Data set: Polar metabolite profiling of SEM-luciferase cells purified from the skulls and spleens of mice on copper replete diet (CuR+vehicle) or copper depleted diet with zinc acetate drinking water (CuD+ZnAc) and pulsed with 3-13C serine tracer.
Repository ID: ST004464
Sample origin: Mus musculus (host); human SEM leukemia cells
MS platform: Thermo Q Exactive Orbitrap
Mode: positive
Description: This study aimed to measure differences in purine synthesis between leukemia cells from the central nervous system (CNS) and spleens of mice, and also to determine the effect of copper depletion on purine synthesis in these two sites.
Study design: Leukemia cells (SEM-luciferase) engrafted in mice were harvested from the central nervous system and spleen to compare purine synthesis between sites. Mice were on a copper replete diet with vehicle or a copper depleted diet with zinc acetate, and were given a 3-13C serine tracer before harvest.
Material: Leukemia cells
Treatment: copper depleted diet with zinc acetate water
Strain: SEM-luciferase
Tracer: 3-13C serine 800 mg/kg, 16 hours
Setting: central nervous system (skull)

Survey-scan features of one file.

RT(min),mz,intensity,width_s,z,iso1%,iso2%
3.89,111.081,5.0e5,28,-,-,-
3.89,144.080,4.1e5,26,-,-,-
3.89,166.093,3.6e5,20,-,-,-
3.89,256.257,3.1e5,77,-,-,-
3.89,282.269,2.2e5,79,-,-,-
3.89,152.107,2.0e5,34,-,-,-
3.89,168.090,1.9e5,26,-,-,-
3.89,107.049,1.8e5,29,-,-,-
3.89,347.092,1.6e5,23,-,-,-
3.89,356.263,1.6e5,49,-,-,-
3.89,91.054,1.5e5,41,-,-,-
3.89,366.354,1.5e5,56,-,-,-
3.89,121.077,1.3e5,15,-,-,-
3.89,178.117,1.3e5,11,-,-,-
3.89,163.075,1.2e5,17,-,-,-
3.89,295.215,1.1e5,10,-,-,-
3.89,831.878,1.1e5,14,-,-,-
3.89,334.296,1.0e5,44,-,-,-
3.89,484.224,9.9e4,16,-,-,-
3.89,77.038,9.4e4,10,-,-,-
3.89,572.051,8.7e4,10,-,-,-
3.91,190.085,4.2e5,30,-,-,-
3.91,262.157,3.2e5,21,-,-,-
3.91,131.049,2.4e5,30,-,-,-
3.91,166.080,2.1e5,7,-,-,-
3.91,217.067,1.7e5,33,-,-,-
3.91,378.150,1.4e5,40,-,-,-
3.91,163.147,1.3e5,30,-,-,-
3.91,327.187,1.2e5,14,-,-,-
3.91,380.318,1.1e5,37,-,-,-
3.91,199.143,1.1e5,8,-,-,-
3.93,413.946,2.8e5,10,-,-,-
3.93,284.285,2.4e5,56,-,-,-
3.93,168.092,2.2e5,25,-,-,-
3.93,90.107,1.8e5,90,-,-,-
3.93,103.500,1.8e5,80,-,-,-
3.93,156.101,1.2e5,17,-,-,-
3.93,128.107,1.2e5,28,-,-,-
3.93,175.115,1.1e5,16,-,-,-
3.95,417.985,2.9e5,76,-,-,-
3.95,158.089,1.6e5,18,-,-,-
3.97,95.060,1.1e5,23,-,-,-
3.99,283.069,2.1e5,96,-,-,-
3.99,813.652,1.5e5,32,-,-,-
3.99,238.085,1.2e5,10,-,-,-
3.99,125.082,1.2e5,8,-,-,-
3.99,372.328,9.5e4,11,-,-,-
3.99,326.994,9.2e4,9,-,-,-
4.01,125.070,5.2e5,20,-,-,-
4.01,120.085,1.4e5,15,-,-,-
4.01,156.149,1.1e5,15,-,-,-
4.03,89.997,8.3e5,79,-,-,-
4.03,414.006,7.5e5,46,-,-,-
4.03,89.995,6.7e5,80,-,-,-
4.03,98.071,6.2e5,5,-,-,-
4.03,354.988,2.9e5,14,-,-,-
4.03,90.108,2.4e5,79,-,-,-
4.03,112.050,2.4e5,17,-,-,-
4.03,222.145,1.2e5,23,-,-,-
4.03,234.144,1.1e5,24,-,-,-
4.05,333.285,1.4e5,33,-,-,-
4.05,90.217,1.2e5,54,-,-,-
4.05,343.097,1.1e5,16,-,-,-
4.05,240.191,1.0e5,11,-,-,-
4.05,128.034,9.8e4,6,-,-,-
4.09,417.974,2.5e5,71,-,-,-
4.09,414.029,1.8e5,14,-,-,-
4.09,178.158,1.3e5,13,-,-,-
4.09,483.378,1.1e5,26,-,-,-
4.09,244.148,1.0e5,18,-,-,-
4.09,682.453,9.5e4,13,-,-,-
4.09,744.555,9.4e4,10,-,-,-
4.09,840.539,8.8e4,6,-,-,-
4.10,183.076,1.5e5,25,-,-,-
4.12,413.753,1.5e5,41,-,-,-
4.12,270.307,1.4e5,31,-,-,-
4.12,295.142,1.3e5,49,-,-,-
4.12,753.487,9.3e4,13,-,-,-
4.12,174.075,8.7e4,13,-,-,-
4.14,256.040,1.5e5,14,-,-,-
4.14,148.096,1.5e5,29,-,-,-
4.14,239.123,1.3e5,7,-,-,-
4.14,228.228,1.2e5,31,-,-,-
4.14,206.100,1.2e5,15,-,-,-
4.14,340.341,1.1e5,16,-,-,-
4.14,213.085,1.1e5,16,-,-,-
4.14,126.054,1.1e5,21,-,-,-
4.14,556.408,9.7e4,10,-,-,-
4.14,258.162,9.5e4,17,-,-,-
4.16,115.086,1.3e5,15,-,-,-
4.16,205.069,1.2e5,8,-,-,-
4.16,133.079,8.9e4,11,-,-,-
4.18,201.086,6.0e5,26,-,-,-
4.18,156.065,1.3e5,25,-,-,-
4.18,156.101,9.4e4,7,-,-,-
4.18,168.157,8.4e4,8,-,-,-
4.20,420.296,1.7e5,95,-,-,-
4.20,261.061,9.5e4,10,-,-,-
4.20,196.096,9.1e4,9,-,-,-
4.22,102.054,6.1e5,14,-,-,-
4.22,142.062,2.1e5,13,-,-,-
4.22,251.179,8.4e4,7,-,-,-
4.24,85.028,1.7e5,24,-,-,-
4.24,271.087,1.0e5,20,-,-,-
4.24,210.183,1.0e5,29,-,-,-
4.24,281.165,9.2e4,14,-,-,-
4.24,200.127,8.5e4,16,-,-,-
4.26,144.101,3.4e5,22,-,-,-
4.26,138.049,2.9e5,15,-,-,-
4.26,204.111,2.1e5,26,-,-,-
4.26,132.096,1.8e5,11,-,-,-
4.26,144.174,1.1e5,23,-,-,-
4.26,174.095,1.1e5,15,-,-,-
4.26,98.096,9.2e4,22,-,-,-
4.28,560.012,1.2e5,8,-,-,-
4.30,321.301,1.3e5,31,-,-,-
4.30,205.118,1.0e5,10,-,-,-
4.32,204.129,1.8e5,16,-,-,-
4.32,340.341,9.4e4,5,-,-,-
4.33,204.131,2.4e5,17,-,-,-
4.33,94.045,2.1e5,37,-,-,-
4.33,124.039,1.4e5,46,-,-,-
4.33,115.050,9.8e4,11,-,-,-
4.33,164.066,9.6e4,11,-,-,-
4.35,413.961,7.5e5,52,-,-,-
4.35,323.001,1.5e5,16,-,-,-
4.37,173.091,9.8e5,26,-,-,-
4.37,414.012,9.2e5,80,-,-,-
4.37,414.207,1.9e5,38,-,-,-
4.37,209.090,1.9e5,31,-,-,-
4.37,395.973,1.9e5,53,-,-,-
4.37,413.000,1.1e5,20,-,-,-
4.37,328.991,1.0e5,14,-,-,-
4.37,162.112,8.3e4,5,-,-,-
4.39,142.049,2.2e5,24,-,-,-
4.39,489.331,1.6e5,10,-,-,-
4.39,413.761,1.3e5,21,-,-,-
4.39,414.215,1.2e5,15,-,-,-
4.39,556.408,1.1e5,10,-,-,-
4.39,296.247,9.9e4,17,-,-,-
4.39,157.133,9.4e4,14,-,-,-
4.41,158.190,1.9e5,47,-,-,-
4.43,132.096,1.9e5,17,-,-,-
4.43,203.074,1.1e5,14,-,-,-
4.43,276.062,1.1e5,8,-,-,-
4.43,147.080,1.1e5,25,-,-,-
4.45,206.125,2.1e5,36,-,-,-
4.49,215.064,1.7e5,20,-,-,-
4.49,186.095,1.1e5,9,-,-,-
4.51,213.121,1.7e5,31,-,-,-
4.51,246.164,9.6e4,7,-,-,-
4.53,398.955,7.3e5,9,-,-,-
4.53,345.071,6.6e5,9,1,22,-
4.53,791.936,4.8e5,5,-,-,-
4.53,132.106,1.9e5,33,-,-,-
4.53,133.098,1.9e5,28,-,-,-
4.53,283.181,1.8e5,41,-,-,-
4.53,214.069,1.7e5,8,-,-,-
4.53,158.080,1.1e5,9,-,-,-
4.53,271.219,9.8e4,18,-,-,-
4.54,364.971,3.7e5,14,-,-,-
4.54,415.075,3.3e5,8,-,-,-
4.54,438.035,2.1e5,7,-,-,-
4.54,215.136,1.5e5,44,-,-,-
4.54,445.152,1.4e5,21,-,-,-
4.54,182.080,1.3e5,63,-,-,-
4.54,260.069,1.2e5,8,-,-,-
4.56,271.030,6.2e5,14,-,-,-
4.56,228.095,4.1e5,11,-,-,-
4.56,201.051,2.2e5,9,-,-,-
4.56,142.086,1.7e5,28,-,-,-
4.56,184.072,1.6e5,25,-,-,-
4.56,178.158,1.3e5,22,-,-,-
4.56,227.100,1.2e5,14,-,-,-
4.56,402.074,1.2e5,6,-,-,-
4.56,158.117,1.1e5,6,-,-,-
4.56,290.231,1.1e5,16,-,-,-
4.56,273.025,1.0e5,11,-,-,-
4.58,130.086,2.7e5,30,-,-,-
4.58,254.102,2.6e5,32,-,-,-
4.58,202.034,1.9e5,15,-,-,-
4.58,186.148,1.6e5,62,-,-,-
4.58,304.288,1.4e5,21,-,-,-
4.58,144.080,1.2e5,11,-,-,-
4.58,238.195,9.7e4,14,-,-,-
4.60,491.954,7.1e5,20,1,19,-
4.60,248.143,5.0e5,18,-,-,-
4.60,528.040,4.7e5,28,-,-,-
4.60,90.547,4.2e5,31,-,-,-
4.60,830.876,4.2e5,21,1,44,-
4.60,319.006,4.1e5,15,-,-,-
4.60,696.987,4.0e5,16,1,30,-
4.60,90.546,3.4e5,30,-,-,-
4.60,830.426,3.1e5,31,-,-,-
4.60,136.039,2.8e5,169,-,-,-
4.60,543.998,2.7e5,11,-,-,-
4.60,752.374,1.6e5,17,-,-,-
4.60,421.938,1.6e5,17,-,-,-
4.60,335.001,1.5e5,9,-,-,-
4.60,217.094,1.5e5,10,-,-,-
4.60,173.128,1.5e5,31,-,-,-
4.60,355.324,1.4e5,62,-,-,-
4.60,123.080,1.3e5,25,-,-,-
4.60,90.659,1.3e5,23,-,-,-
4.60,184.096,1.3e5,24,-,-,-
4.60,200.183,1.3e5,23,-,-,-
4.60,174.127,1.2e5,7,-,-,-
4.60,705.552,1.2e5,14,-,-,-
4.62,118.080,7.1e5,26,-,-,-
4.62,118.051,5.4e5,7,-,-,-
4.62,177.057,3.9e5,9,-,-,-
4.62,171.185,3.3e5,21,-,-,-
4.62,750.375,3.2e5,20,-,-,-
4.62,459.044,2.5e5,23,-,-,-
4.62,436.906,2.3e5,22,-,-,-
4.62,535.057,1.8e5,39,-,-,-
4.62,338.143,1.5e5,17,-,-,-
4.62,420.127,1.5e5,15,-,-,-
4.62,350.141,1.5e5,36,-,-,-
4.62,356.263,1.5e5,52,-,-,-
4.62,556.408,1.3e5,6,-,-,-
4.62,139.086,1.2e5,20,-,-,-
4.62,76.075,1.1e5,15,-,-,-
4.64,283.029,7.3e5,15,-,-,-
4.64,560.012,5.7e5,13,1,25,-
4.64,239.144,5.5e5,94,-,-,-
4.64,204.085,5.5e5,63,-,-,-
4.64,396.177,2.7e5,84,-,-,-
4.64,496.909,2.2e5,20,-,-,-
4.64,424.341,2.1e5,54,-,-,-
4.64,91.106,2.1e5,17,-,-,-
4.64,138.121,1.8e5,43,-,-,-
4.64,813.652,1.7e5,28,-,-,-
4.64,658.475,1.6e5,59,-,-,-
4.64,702.505,1.5e5,23,-,-,-
4.64,140.034,1.5e5,8,-,-,-
4.66,112.086,7.1e5,33,-,-,-
4.66,194.084,6.4e5,15,-,-,-
4.66,354.971,4.7e5,87,-,-,-
4.66,122.071,3.9e5,8,-,-,-
4.66,225.066,3.8e5,20,-,-,-
4.66,154.097,3.3e5,15,-,-,-
4.66,753.530,3.1e5,17,-,-,-
4.66,614.450,2.8e5,31,-,-,-
4.66,403.096,2.6e5,52,-,-,-
4.66,151.096,2.6e5,25,-,-,-
4.66,350.994,2.5e5,22,-,-,-
4.66,156.076,2.3e5,21,-,-,-
4.66,149.063,2.1e5,30,-,-,-
4.66,166.097,2.0e5,46,-,-,-
4.66,138.066,2.0e5,32,-,-,-
4.66,187.180,2.0e5,20,-,-,-
4.66,175.097,1.7e5,16,-,-,-
4.66,432.254,1.6e5,33,-,-,-
4.66,780.558,1.6e5,31,-,-,-
4.66,261.123,1.6e5,11,-,-,-
4.66,483.379,1.5e5,22,-,-,-
4.66,192.049,1.5e5,30,-,-,-
4.66,256.169,1.5e5,13,-,-,-
4.66,190.107,1.4e5,23,-,-,-
4.66,125.082,1.4e5,9,-,-,-
4.66,95.060,1.3e5,18,-,-,-
4.66,106.086,1.2e5,11,-,-,-
4.68,162.075,5.4e5,20,-,-,-
4.68,845.411,4.0e5,70,-,-,-
4.68,708.453,3.3e5,86,-,-,-
4.68,570.423,3.1e5,54,-,-,-
4.68,567.029,2.4e5,15,-,-,-
4.68,421.313,2.0e5,53,-,-,-
4.68,489.332,1.6e5,63,-,-,-
4.68,152.034,1.6e5,138,-,-,-
4.68,269.080,1.4e5,17,-,-,-
4.68,126.054,1.2e5,10,-,-,-
4.68,753.487,1.1e5,9,-,-,-
4.70,118.051,6.4e5,17,-,-,-
4.70,235.161,3.0e5,15,-,-,-
4.70,841.920,2.3e5,16,-,-,-
4.70,250.086,1.9e5,40,-,-,-
4.70,244.082,1.6e5,9,-,-,-
4.70,311.025,1.5e5,9,-,-,-
4.70,227.136,1.2e5,11,-,-,-
4.72,131.081,3.4e5,34,-,-,-
4.72,285.048,2.1e5,22,-,-,-
4.72,571.993,1.8e5,53,-,-,-
4.72,324.275,1.5e5,9,-,-,-
4.72,150.112,1.4e5,24,-,-,-
4.74,846.876,3.1e5,26,1,43,-
4.74,468.875,1.1e5,8,-,-,-
4.76,85.076,5.7e5,6,-,-,-
4.76,400.283,3.4e5,28,-,-,-
4.76,140.068,3.3e5,15,-,-,-
4.76,368.406,2.2e5,38,-,-,-
4.76,831.430,2.0e5,34,-,-,-
4.76,846.412,1.9e5,37,-,-,-
4.76,115.050,1.3e5,22,-,-,-
4.76,165.017,1.3e5,16,-,-,-
4.76,210.183,1.3e5,13,-,-,-
4.76,90.657,1.0e5,17,-,-,-
4.77,101.071,8.8e5,5,-,-,-
4.77,73.076,8.6e5,10,-,-,-
4.77,97.076,8.4e5,10,-,-,-
4.77,466.878,4.8e5,30,-,-,-
4.77,231.093,4.3e5,30,-,-,-
4.77,98.071,4.1e5,9,-,-,-
4.77,140.081,4.0e5,26,-,-,-
4.77,218.135,3.4e5,29,-,-,-
4.77,136.086,2.5e5,23,-,-,-
4.77,445.309,1.7e5,39,-,-,-
4.77,796.510,1.5e5,89,-,-,-
4.77,157.133,1.4e5,23,-,-,-
4.77,213.096,1.2e5,8,-,-,-
4.77,310.299,1.1e5,16,-,-,-
4.79,118.120,6.3e5,5,-,-,-
4.79,237.191,6.0e5,78,-,-,-
4.79,118.093,5.6e5,17,-,-,-
4.79,137.082,3.9e5,23,-,-,-
4.79,192.137,2.2e5,56,-,-,-
4.79,512.382,1.9e5,52,-,-,-
4.79,234.144,1.4e5,15,-,-,-
4.79,838.601,1.4e5,9,-,-,-
4.79,439.356,1.2e5,9,-,-,-
4.79,112.094,1.1e5,6,-,-,-
4.81,477.921,3.5e5,22,-,-,-
4.81,814.431,3.1e5,56,-,-,-
4.81,506.224,2.0e5,20,-,-,-
4.81,444.283,1.8e5,32,-,-,-
4.81,708.480,1.8e5,23,-,-,-
4.81,332.317,1.6e5,41,-,-,-
4.81,273.246,1.6e5,73,-,-,-
4.81,448.207,1.4e5,15,-,-,-
4.83,440.918,6.5e5,38,1,16,-
4.83,473.980,2.2e5,29,-,-,-
4.83,207.016,2.2e5,24,-,-,-
4.83,151.055,2.0e5,26,-,-,-
4.83,216.193,1.3e5,55,-,-,-
4.83,128.143,1.0e5,9,-,-,-
4.85,118.094,3.4e5,21,-,-,-
4.85,150.050,2.6e5,11,-,-,-
4.85,419.091,1.5e5,70,-,-,-
4.85,214.069,1.5e5,10,-,-,-
4.85,193.001,1.2e5,15,-,-,-
4.85,85.028,1.2e5,51,-,-,-
4.87,200.175,2.2e5,17,-,-,-
4.87,163.071,1.5e5,17,-,-,-
4.87,109.101,1.3e5,13,-,-,-
4.87,809.556,1.3e5,20,-,-,-
4.89,256.257,1.2e5,21,-,-,-
4.89,190.070,1.2e5,22,-,-,-
4.89,467.881,9.4e4,8,-,-,-
4.91,198.103,2.2e5,14,-,-,-
4.91,815.435,1.7e5,51,-,-,-
4.91,556.408,1.5e5,9,-,-,-
4.91,142.086,1.5e5,9,-,-,-
4.91,333.286,1.4e5,46,-,-,-
4.93,844.407,7.5e5,73,-,-,-
4.93,118.052,3.1e5,8,-,-,-
4.93,170.059,2.6e5,18,-,-,-
4.93,431.359,2.4e5,76,-,-,-
4.93,153.057,2.0e5,21,-,-,-
4.93,377.307,1.8e5,26,-,-,-
4.93,228.228,1.5e5,86,-,-,-
4.93,143.072,1.3e5,13,-,-,-
4.93,200.127,1.3e5,10,-,-,-
4.93,205.105,1.2e5,13,-,-,-
4.93,254.205,1.2e5,7,-,-,-
4.93,227.099,1.1e5,7,-,-,-
4.93,445.152,9.9e4,14,-,-,-
4.93,256.148,9.6e4,10,-,-,-
4.95,119.083,6.4e5,10,-,-,-
4.95,159.091,6.0e5,22,-,-,-
4.95,151.057,3.7e5,20,-,-,-
4.95,215.127,1.7e5,17,-,-,-
4.95,502.213,1.4e5,22,-,-,-
4.95,135.101,1.3e5,62,-,-,-
4.95,350.141,1.2e5,38,-,-,-
4.95,432.255,1.2e5,28,-,-,-
4.95,442.338,1.2e5,11,-,-,-
4.97,166.053,4.2e5,20,-,-,-
4.97,132.080,2.3e5,17,-,-,-
4.97,261.123,2.1e5,66,-,-,-
4.97,577.968,1.6e5,18,-,-,-
4.98,146.059,9.3e5,22,-,-,-
4.98,109.063,7.1e5,21,-,-,-
4.98,118.065,5.6e5,23,-,-,-
4.98,150.051,3.8e5,17,-,-,-
4.98,166.107,1.9e5,24,-,-,-
4.98,368.297,1.8e5,29,-,-,-
4.98,148.042,1.7e5,17,-,-,-
4.98,860.402,1.7e5,18,-,-,-
4.98,859.405,1.5e5,25,-,-,-
4.98,202.034,1.4e5,15,-,-,-
4.98,244.148,1.1e5,57,-,-,-
5.00,158.067,6.7e5,23,-,-,-
5.00,87.026,1.8e5,18,-,-,-
5.00,86.060,1.6e5,39,-,-,-
5.00,157.071,1.5e5,18,-,-,-
5.00,283.069,1.4e5,41,-,-,-
5.00,134.031,1.2e5,11,-,-,-
5.00,127.072,1.2e5,15,-,-,-
5.00,165.113,9.8e4,8,-,-,-
